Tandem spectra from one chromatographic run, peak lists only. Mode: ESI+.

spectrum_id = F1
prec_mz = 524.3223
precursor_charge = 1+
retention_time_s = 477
57.0706   11%
74.0971   100%
218.1062   16%
303.3169   4%

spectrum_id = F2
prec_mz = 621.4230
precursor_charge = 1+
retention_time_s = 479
74.0971   100%
147.1854   11%
183.1623   45%
185.1593   11%
219.0009   10%
303.3228   4%
513.4028   4%

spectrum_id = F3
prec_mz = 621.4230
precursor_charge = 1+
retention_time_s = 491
74.0971   100%
135.8200   4%
147.1856   9%
183.1625   46%
185.1597   9%
217.8586   19%
280.2448   3%
303.3156   5%
359.4120   3%
520.7263   4%
621.4193   6%

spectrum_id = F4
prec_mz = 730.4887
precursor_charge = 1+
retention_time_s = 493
74.0970   100%
107.0390   4%
147.1856   14%
153.0165   3%
183.1623   82%
185.1588   13%
346.3448   5%
370.6960   4%
405.1985   4%
460.3394   4%
460.4171   4%

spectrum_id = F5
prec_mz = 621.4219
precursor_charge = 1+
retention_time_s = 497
69.0450   4%
74.0971   100%
75.1006   3%
147.1856   11%
183.1626   37%
185.1605   12%
222.1881   5%
303.3276   3%
621.4190   90%

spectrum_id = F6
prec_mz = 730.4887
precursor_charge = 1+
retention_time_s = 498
74.0971   100%
147.1853   16%
183.1626   81%
185.1593   22%

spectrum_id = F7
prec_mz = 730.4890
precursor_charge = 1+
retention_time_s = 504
74.0970   100%
147.1857   12%
183.1624   74%
185.1594   15%
222.1212   5%
292.2278   6%
316.9478   3%

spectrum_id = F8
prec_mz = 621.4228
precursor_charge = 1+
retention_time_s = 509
74.0971   100%
147.1862   9%
183.1625   40%
185.1599   12%
223.1004   3%
621.4211   12%

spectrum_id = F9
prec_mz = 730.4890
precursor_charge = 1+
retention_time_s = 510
57.0706   4%
74.0970   100%
147.1858   14%
147.8459   3%
183.1623   78%
185.1597   14%
220.2389   3%
221.9761   7%
292.2282   4%
325.2210   3%
393.1427   3%

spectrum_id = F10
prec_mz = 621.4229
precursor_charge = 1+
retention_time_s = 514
74.0971   100%
75.1005   4%
147.1853   8%
183.1622   45%
185.1599   12%
219.2743   4%
621.4160   6%

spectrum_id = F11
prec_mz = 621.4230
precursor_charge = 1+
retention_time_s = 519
74.0971   100%
147.1859   7%
183.1624   48%
185.1591   8%
218.1118   13%
303.3323   3%
321.2823   3%
621.4231   5%

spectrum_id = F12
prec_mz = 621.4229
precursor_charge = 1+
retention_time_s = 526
50.0028   4%
72.0612   4%
74.0400   4%
74.0971   100%
147.1859   7%
183.1625   46%
185.1591   10%
255.8666   4%
293.0193   4%
317.9289   4%
621.4149   6%

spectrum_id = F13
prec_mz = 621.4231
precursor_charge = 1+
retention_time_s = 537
74.0971   100%
147.1857   12%
183.1623   51%
185.1596   11%
389.1247   3%

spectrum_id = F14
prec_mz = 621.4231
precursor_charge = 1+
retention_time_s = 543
74.0971   100%
147.1859   8%
183.1625   47%
185.1597   7%
221.9354   4%
303.3275   6%

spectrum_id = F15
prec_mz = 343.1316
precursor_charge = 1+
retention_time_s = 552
74.0969   8%
81.0708   9%
95.0163   9%
95.0859   14%
100.8711   6%
116.0757   6%
135.0806   6%
193.0489   11%
297.1847   10%
343.1317   100%

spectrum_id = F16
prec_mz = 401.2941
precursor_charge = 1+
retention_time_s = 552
57.0708   3%
74.0971   100%
80.9489   4%
183.1631   10%
222.1459   7%
303.3288   3%
343.1342   13%

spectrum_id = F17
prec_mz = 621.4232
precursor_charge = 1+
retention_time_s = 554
74.0970   100%
147.1856   8%
183.1622   49%
185.1587   14%
487.0710   3%

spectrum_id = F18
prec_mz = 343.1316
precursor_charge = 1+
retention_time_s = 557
69.0706   5%
74.0969   9%
81.0705   5%
85.0286   4%
95.0164   6%
95.0861   5%
97.1016   3%
105.0336   5%
107.0497   8%
109.1015   6%
135.0809   5%
151.0388   6%
163.1124   4%
169.1026   4%
172.9562   12%
173.0958   4%
193.0503   5%
209.1348   4%
223.2718   10%
241.0855   4%
297.1849   5%
343.1313   100%

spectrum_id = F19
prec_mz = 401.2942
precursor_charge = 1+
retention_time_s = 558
74.0971   100%
80.9484   4%
133.1018   4%
183.1628   11%
343.1306   22%
401.2890   3%

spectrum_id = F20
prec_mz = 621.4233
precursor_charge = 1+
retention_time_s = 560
74.0971   100%
75.1004   4%
147.1858   9%
183.1626   52%
185.1594   12%
347.2508   3%

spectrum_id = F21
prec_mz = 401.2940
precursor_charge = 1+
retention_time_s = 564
57.0705   4%
74.0971   100%
80.9484   7%
119.0862   5%
147.1854   4%
183.1626   11%
196.1691   5%
201.1276   3%
303.3238   3%
343.1319   39%

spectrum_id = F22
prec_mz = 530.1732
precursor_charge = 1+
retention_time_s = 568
57.0706   9%
73.0474   23%
74.0970   100%
91.0580   38%
159.0472   6%
301.3112   6%
319.3301   6%
344.9762   60%
367.9907   6%
415.0368   14%
530.1730   60%

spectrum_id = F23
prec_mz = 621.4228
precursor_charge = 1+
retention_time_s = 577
57.0706   3%
74.0971   100%
147.1858   9%
183.1623   44%
185.1595   12%
198.8159   3%
621.4174   18%

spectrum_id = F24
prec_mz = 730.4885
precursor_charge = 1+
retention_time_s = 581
74.0970   100%
147.1852   14%
183.1624   95%
185.1598   17%
218.2469   14%
292.2270   4%
294.2259   4%
403.2928   4%
605.4169   4%
650.4545   6%

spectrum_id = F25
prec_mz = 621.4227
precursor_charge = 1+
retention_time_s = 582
74.0971   100%
147.1858   8%
183.1625   45%
185.1597   11%
449.5169   3%
575.7991   3%
621.4189   20%

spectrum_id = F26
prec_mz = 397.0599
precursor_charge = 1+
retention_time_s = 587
74.0974   14%
80.9481   7%
81.0703   6%
82.9456   19%
93.0707   6%
95.0861   7%
107.0855   7%
133.1013   9%
157.1969   6%
312.9319   7%
337.3209   6%
397.0601   100%

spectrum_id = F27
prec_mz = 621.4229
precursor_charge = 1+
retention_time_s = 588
74.0970   100%
147.1849   11%
183.1623   54%
185.1591   12%
220.1881   4%
621.4200   3%

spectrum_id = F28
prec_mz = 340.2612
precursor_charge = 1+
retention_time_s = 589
57.0706   11%
74.0971   100%
98.9846   40%
219.9619   8%
251.7953   3%

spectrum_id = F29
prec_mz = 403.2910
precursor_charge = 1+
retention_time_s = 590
74.0970   100%
82.9456   4%
147.1855   3%
183.1629   7%
210.1858   9%
218.1030   10%
224.2002   12%
303.3200   4%
343.1314   21%
345.1308   3%
375.1700   27%
398.1839   9%

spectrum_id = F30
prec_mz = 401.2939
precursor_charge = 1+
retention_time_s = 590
57.0707   4%
69.0705   4%
74.0971   100%
80.9485   11%
95.0861   4%
183.1628   13%
196.1686   3%
210.1853   21%
224.2009   30%
241.2274   4%
343.1316   47%
401.2881   24%

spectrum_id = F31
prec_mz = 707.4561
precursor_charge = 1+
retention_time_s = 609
74.0969   80%
89.0603   46%
184.1261   37%
219.8041   48%
587.4139   100%

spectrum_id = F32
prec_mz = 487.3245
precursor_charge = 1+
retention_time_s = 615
70.0433   18%
74.0971   100%
195.2512   28%
261.1313   50%
371.1615   62%
376.1083   23%

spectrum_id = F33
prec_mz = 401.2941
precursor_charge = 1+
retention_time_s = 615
74.0971   100%
80.9484   8%
154.1399   3%
183.1619   12%
343.1315   24%

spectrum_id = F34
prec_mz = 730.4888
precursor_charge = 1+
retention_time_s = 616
74.0971   100%
147.1855   13%
183.1624   89%
185.1592   17%
292.2296   7%
294.2239   4%
303.3322   3%
403.2885   4%
415.9034   3%
605.4238   6%
650.4514   4%

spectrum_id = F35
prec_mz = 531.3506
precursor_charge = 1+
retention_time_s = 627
59.0375   18%
59.0415   24%
59.0447   12%
74.0971   40%
80.9485   14%
166.9698   10%
217.9108   60%
303.3202   14%
357.1472   22%
473.3450   100%

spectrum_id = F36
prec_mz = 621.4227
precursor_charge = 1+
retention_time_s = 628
74.0971   100%
147.1863   9%
183.1625   49%
185.1597   12%
303.3377   4%
621.4219   5%

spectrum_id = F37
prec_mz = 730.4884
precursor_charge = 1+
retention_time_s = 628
74.0970   100%
147.1857   15%
183.1625   83%
185.1597   14%
292.2290   4%
401.2927   3%
650.4512   5%

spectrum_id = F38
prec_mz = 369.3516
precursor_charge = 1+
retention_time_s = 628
55.0551   12%
57.0707   27%
67.0550   25%
69.0705   35%
71.0863   19%
81.0705   57%
83.0860   39%
91.0550   16%
93.0705   27%
95.0859   74%
97.1019   28%
105.0704   17%
107.0860   28%
109.1016   74%
119.0860   21%
121.1016   31%
123.1172   28%
133.1015   34%
135.1168   49%
147.1170   100%
149.1329   26%
161.1328   77%
175.1481   29%
189.1645   18%
215.1798   16%
243.2121   13%
303.3308   13%
369.3504   65%

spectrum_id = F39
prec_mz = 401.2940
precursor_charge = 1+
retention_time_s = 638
74.0971   100%
80.9486   4%
147.1855   3%
183.1627   13%
343.1324   8%
343.2217   19%

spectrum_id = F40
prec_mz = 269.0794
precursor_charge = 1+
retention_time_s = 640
57.0707   4%
69.0707   4%
71.0861   4%
80.9482   4%
83.0858   5%
95.0859   3%
142.9386   100%
269.0794   48%

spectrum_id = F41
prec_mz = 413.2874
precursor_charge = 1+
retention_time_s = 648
66.0979   15%
70.9738   16%
74.0973   27%
104.8841   21%
130.9577   17%
173.0795   32%
216.8285   37%
216.8535   100%
303.3285   35%
372.1685   25%

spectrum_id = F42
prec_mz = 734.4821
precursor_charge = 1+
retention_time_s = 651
74.0970   100%
75.1004   3%
147.1855   14%
183.1623   53%
185.1592   50%
220.9717   3%
220.9918   3%
294.2270   4%

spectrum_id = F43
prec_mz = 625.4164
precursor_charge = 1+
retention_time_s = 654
74.0971   100%
75.1004   5%
147.1858   8%
171.0140   5%
183.1625   24%
185.1595   35%
216.8560   25%
255.9245   3%
303.3076   5%
303.3410   4%

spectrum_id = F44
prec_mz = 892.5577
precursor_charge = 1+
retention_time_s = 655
74.0971   82%
147.1859   12%
183.1625   100%
185.1592   15%
292.2283   7%
335.1621   4%
401.2938   25%
403.2927   14%

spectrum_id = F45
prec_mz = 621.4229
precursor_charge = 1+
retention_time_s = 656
74.0971   100%
147.1857   11%
183.1625   57%
185.1595   15%

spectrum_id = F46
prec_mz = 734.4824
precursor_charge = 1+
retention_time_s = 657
74.0971   100%
75.1003   4%
147.1856   13%
183.1625   52%
184.1657   4%
185.1594   51%
218.2478   7%
294.2253   4%

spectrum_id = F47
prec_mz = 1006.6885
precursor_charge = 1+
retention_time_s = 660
74.0971   100%
386.2711   12%
459.3619   19%

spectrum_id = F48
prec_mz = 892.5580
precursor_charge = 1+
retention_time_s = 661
74.0971   80%
83.9928   4%
137.8463   3%
147.1858   15%
183.1624   100%
185.1597   13%
292.2279   10%
401.2936   26%
403.2893   11%
832.0104   4%

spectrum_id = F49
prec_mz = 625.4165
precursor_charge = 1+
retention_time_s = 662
74.0970   100%
75.1003   3%
147.1859   9%
171.0145   5%
183.1626   19%
185.1595   35%
303.3396   6%
428.2332   3%
563.6284   3%

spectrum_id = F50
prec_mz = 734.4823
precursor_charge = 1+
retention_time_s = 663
57.0706   3%
74.0971   100%
142.1595   5%
147.1855   12%
183.1624   49%
185.1595   41%
217.9266   9%
294.2260   3%

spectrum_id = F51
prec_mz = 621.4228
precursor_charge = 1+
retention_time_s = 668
74.0971   100%
147.1856   7%
183.1623   48%
185.1592   11%
303.3284   3%

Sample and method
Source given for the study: environmental samples
Mass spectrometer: Q Exactive HF
Preparation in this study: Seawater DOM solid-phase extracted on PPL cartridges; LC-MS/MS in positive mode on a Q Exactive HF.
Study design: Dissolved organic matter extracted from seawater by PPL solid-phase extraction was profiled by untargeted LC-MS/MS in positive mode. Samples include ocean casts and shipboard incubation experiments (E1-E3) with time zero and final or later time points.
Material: seawater dissolved organic matter
Extract: PPL solid-phase extraction
Method: LC-MS/MS positive mode, Q Exactive HF
Setting: incubation experiment E2
Study: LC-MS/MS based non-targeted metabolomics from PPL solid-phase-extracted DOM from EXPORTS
